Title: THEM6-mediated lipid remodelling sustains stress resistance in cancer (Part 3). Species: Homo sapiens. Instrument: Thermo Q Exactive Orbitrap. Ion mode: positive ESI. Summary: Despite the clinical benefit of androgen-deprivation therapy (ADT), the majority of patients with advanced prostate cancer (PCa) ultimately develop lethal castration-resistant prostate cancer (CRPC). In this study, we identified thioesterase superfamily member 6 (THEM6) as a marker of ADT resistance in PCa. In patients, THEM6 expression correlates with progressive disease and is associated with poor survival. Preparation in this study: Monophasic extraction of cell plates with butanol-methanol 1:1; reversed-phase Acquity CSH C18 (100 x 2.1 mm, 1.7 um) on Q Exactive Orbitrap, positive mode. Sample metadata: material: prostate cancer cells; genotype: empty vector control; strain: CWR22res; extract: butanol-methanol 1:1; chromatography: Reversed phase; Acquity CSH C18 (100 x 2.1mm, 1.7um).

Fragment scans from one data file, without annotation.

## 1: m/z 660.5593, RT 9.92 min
(56.0604,37); (104.9063,49); (159.1704,45); (178.1075,43); (339.2899,100)

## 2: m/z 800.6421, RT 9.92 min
(184.0728,100); (185.0765,18); (186.0776,6)

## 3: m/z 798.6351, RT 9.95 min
(184.0729,100); (798.6354,6)

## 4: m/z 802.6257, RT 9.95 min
(101.0861,6); (123.8387,5); (141.1673,5); (184.0729,100); (196.9725,6); (360.1570,5); (391.3243,6); (434.0495,6); (578.8334,6); (604.4372,6)

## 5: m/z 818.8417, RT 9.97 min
(95.0852,4); (184.0733,7); (268.2988,21); (551.5506,4); (633.5795,100); (634.5767,5)

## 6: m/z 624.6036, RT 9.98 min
(59.0606,100); (75.9062,7); (125.0265,7); (178.0129,8); (295.3099,7); (357.3008,6); (381.6849,6)

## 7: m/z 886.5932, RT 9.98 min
(96.9694,12); (120.8528,11); (132.0598,12); (144.0161,11); (184.0729,100); (191.1204,12); (709.8885,17); (788.6141,32); (860.5656,14)

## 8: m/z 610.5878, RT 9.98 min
(81.0698,6); (120.9658,25); (211.1718,6); (218.9426,21); (264.2686,47); (311.2570,94); (339.2884,100); (352.8033,8); (530.5297,9); (548.5421,33); (564.9487,7); (575.5012,87)

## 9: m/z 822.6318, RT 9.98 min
(93.9715,5); (184.0731,100); (199.1452,6); (294.3221,6); (591.0348,7)

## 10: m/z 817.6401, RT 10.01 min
(62.9128,7); (100.9468,8); (145.9555,10); (184.0730,100); (185.0765,42); (186.0779,28); (337.1305,9); (350.9922,9); (426.7793,9); (480.9377,11); (817.6359,15)

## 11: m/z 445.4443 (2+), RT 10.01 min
(63.8846,11); (65.4715,10); (70.4847,10); (89.1213,12); (91.2935,25); (103.8959,11); (106.9054,13); (107.1451,12); (139.5993,13); (156.3435,13); (238.6903,13); (341.3510,24); (445.4417,100); (461.5862,13)

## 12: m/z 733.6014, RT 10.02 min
(184.0726,44); (313.2719,100); (314.2768,89); (325.1028,15); (377.0912,15); (419.9226,14)

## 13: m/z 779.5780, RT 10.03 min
(108.8708,5); (109.1004,4); (184.0729,100); (185.0763,31); (186.0772,22); (280.3163,4); (372.9041,5); (387.2905,24); (388.2921,28); (392.2921,8); (473.3665,4); (506.2784,5)

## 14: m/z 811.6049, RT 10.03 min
(184.0728,100)

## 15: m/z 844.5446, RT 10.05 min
(95.0853,5); (109.1014,5); (605.5485,78); (659.5955,100)

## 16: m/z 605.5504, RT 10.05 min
(70.0944,41); (95.0594,45); (116.0109,100); (243.1392,47); (605.5457,57)

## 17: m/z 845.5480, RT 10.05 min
(266.1504,5); (288.7131,4); (606.5519,92); (659.5945,8); (660.5994,100)

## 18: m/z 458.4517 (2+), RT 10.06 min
(81.0695,15); (83.0862,12); (90.7334,11); (103.0563,12); (135.0771,12); (262.9062,28); (268.2992,23); (296.8123,17); (341.3514,57); (350.9236,15); (458.4514,100); (575.5532,20)

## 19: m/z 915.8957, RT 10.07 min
(312.7009,36); (341.3500,100); (510.7655,39); (629.5959,72); (697.1470,43); (737.6242,43)

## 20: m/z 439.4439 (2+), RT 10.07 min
(69.0321,8); (69.7227,10); (74.3851,8); (77.5221,8); (91.2940,14); (102.2946,8); (121.7228,10); (142.3008,10); (210.8017,9); (236.5386,9); (268.2999,12); (279.4316,11); (318.4211,10); (341.3498,11); (389.0015,11); (439.4427,100); (526.0646,11); (726.3194,11)

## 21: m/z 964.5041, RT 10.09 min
(164.0081,40); (246.8045,22); (265.0231,26); (556.3823,26); (559.7349,26); (589.5650,26); (768.5433,100)

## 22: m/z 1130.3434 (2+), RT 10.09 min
(164.0077,13); (178.6873,10); (186.8663,11); (203.9081,10); (316.4132,13); (334.7997,14); (605.5458,100); (606.5527,71); (607.5554,19); (711.2050,15); (725.5079,19); (746.5718,21); (768.5537,60); (769.5569,29); (1307.2247,20); (1504.3779,18); (1818.5745,18)

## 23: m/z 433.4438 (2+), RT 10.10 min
(64.6010,7); (69.0322,8); (70.3816,6); (81.9041,7); (91.2935,11); (93.3132,7); (109.7084,7); (145.3460,7); (181.6963,7); (341.3498,11); (410.1734,10); (424.9299,13); (433.4430,100); (801.9651,10)

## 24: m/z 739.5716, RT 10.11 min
(173.8534,4); (180.1758,4); (355.3700,4); (540.0163,5); (739.5671,100)

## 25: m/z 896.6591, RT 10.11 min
(71.0854,32); (175.0533,28); (619.5964,100); (654.7216,32)

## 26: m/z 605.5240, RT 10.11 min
(99.0603,86); (229.9879,93); (499.0516,100)

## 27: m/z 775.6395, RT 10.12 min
(59.0605,49); (87.9271,5); (94.1204,5); (184.0726,100); (185.0765,10); (257.2719,5); (419.9958,6); (634.5757,11)

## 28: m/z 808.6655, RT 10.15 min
(229.0809,14); (262.2511,100); (314.0527,13); (481.0224,14); (628.6021,26); (790.6378,19)

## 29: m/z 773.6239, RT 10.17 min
(184.0728,100); (185.0766,9); (632.5668,9); (773.6197,4)

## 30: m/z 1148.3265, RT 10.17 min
(88.8617,15); (167.0551,20); (224.0875,16); (286.0092,20); (299.0610,26); (355.0680,100); (356.0708,27); (357.0682,27); (359.0281,37); (371.1001,39); (399.6930,17); (429.0899,33); (442.7537,18); (499.9688,24); (604.9084,18)

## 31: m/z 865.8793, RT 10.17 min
(103.9218,31); (162.9240,30); (306.2360,32); (341.3502,100); (579.5808,85); (781.9013,42); (865.8806,36)

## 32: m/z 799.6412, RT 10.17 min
(184.0729,100)

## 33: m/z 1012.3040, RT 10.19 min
(70.1487,39); (70.7949,35); (86.4865,43); (99.6842,42); (180.7585,50); (237.0777,51); (355.0683,100)

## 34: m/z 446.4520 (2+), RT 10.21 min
(77.4414,9); (85.8954,8); (88.7454,10); (91.2917,12); (126.5233,8); (137.9482,8); (161.9289,9); (185.8629,10); (187.5340,8); (201.5044,10); (363.8673,11); (392.7761,10); (446.4490,100); (587.7934,10)

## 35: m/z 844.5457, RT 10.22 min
(82.9338,15); (178.9670,19); (181.1353,16); (184.0740,64); (224.8478,19); (307.0981,20); (432.4570,18); (605.5486,100); (659.6011,98)

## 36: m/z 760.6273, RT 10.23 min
(71.0854,5); (184.0729,100); (313.2722,17); (339.2881,23); (563.5395,32)

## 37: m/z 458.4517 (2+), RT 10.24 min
(66.4861,9); (123.6874,9); (207.5485,9); (262.9062,100); (307.7150,12); (335.2763,10); (341.3517,20); (362.3035,16); (458.4508,46); (477.6031,13)

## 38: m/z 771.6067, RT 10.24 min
(86.0963,22); (106.8502,11); (141.8720,17); (146.9813,29); (184.0724,96); (236.8761,13); (401.9954,16); (566.5571,27); (712.5283,100); (771.6050,66)

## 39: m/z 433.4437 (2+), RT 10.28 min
(71.0855,4); (100.4626,3); (170.9649,3); (184.2456,3); (210.5654,3); (268.2994,12); (296.8096,7); (307.8061,3); (312.2882,17); (314.3286,6); (341.3524,12); (424.4381,8); (424.9312,8); (433.4429,100); (515.3889,3); (607.3060,3)

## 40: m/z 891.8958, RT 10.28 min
(235.0477,22); (341.3508,100); (402.1530,22); (439.1042,28); (605.5930,88); (608.9037,29); (660.0820,26); (886.2904,31)

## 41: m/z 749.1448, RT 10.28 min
(184.0728,100); (185.0763,10)

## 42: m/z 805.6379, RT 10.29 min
(184.0731,100); (185.0768,26); (186.0775,18); (385.2755,69); (386.2762,55); (420.3252,18); (421.3274,20); (632.8430,15); (759.1790,20)

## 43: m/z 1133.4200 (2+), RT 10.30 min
(184.0731,100); (230.1629,22); (262.8809,24); (279.8846,24); (401.9448,36); (432.5486,26); (533.2480,31); (534.8129,29); (670.1785,30); (711.5270,42); (712.5253,37); (748.6229,53); (770.6061,52); (771.6026,43); (962.3376,32); (1224.1479,51)

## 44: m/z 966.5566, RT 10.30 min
(116.8906,12); (184.0723,12); (209.8600,13); (369.0952,13); (373.1849,12); (436.8393,12); (711.5222,38); (770.5999,100); (941.8270,14); (964.4548,14)

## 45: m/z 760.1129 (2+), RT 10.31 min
(184.0729,100); (185.0758,5); (619.5637,38); (711.5264,13); (712.5315,13); (748.6175,10); (749.6248,11); (770.5992,20); (771.6026,20)

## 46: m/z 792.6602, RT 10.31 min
(184.0729,100); (185.0766,4); (748.6208,14)

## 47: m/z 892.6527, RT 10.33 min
(75.9475,11); (147.1154,14); (184.0729,31); (264.2676,100); (341.3522,47); (342.3532,41); (606.5985,22); (614.6190,22); (632.6296,25); (693.9510,20); (794.6800,53)

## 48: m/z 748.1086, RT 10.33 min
(184.0729,100)

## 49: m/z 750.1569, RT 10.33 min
(184.0729,100); (185.0763,24); (186.0772,8)

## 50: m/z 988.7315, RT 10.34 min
(116.9436,44); (139.0749,34); (229.9481,35); (251.8752,44); (264.2681,100); (307.7669,35); (365.3390,37); (577.4223,45); (577.5188,42); (628.5964,58); (646.6163,70); (780.6914,43); (849.4164,52)

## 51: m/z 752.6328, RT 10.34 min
(167.9253,7); (184.0727,100); (185.0759,55); (186.0776,64); (187.0802,19); (247.7456,7); (262.9055,7); (298.2391,7); (360.8844,11); (461.7664,6); (584.9889,7); (605.0816,8); (752.6236,22)
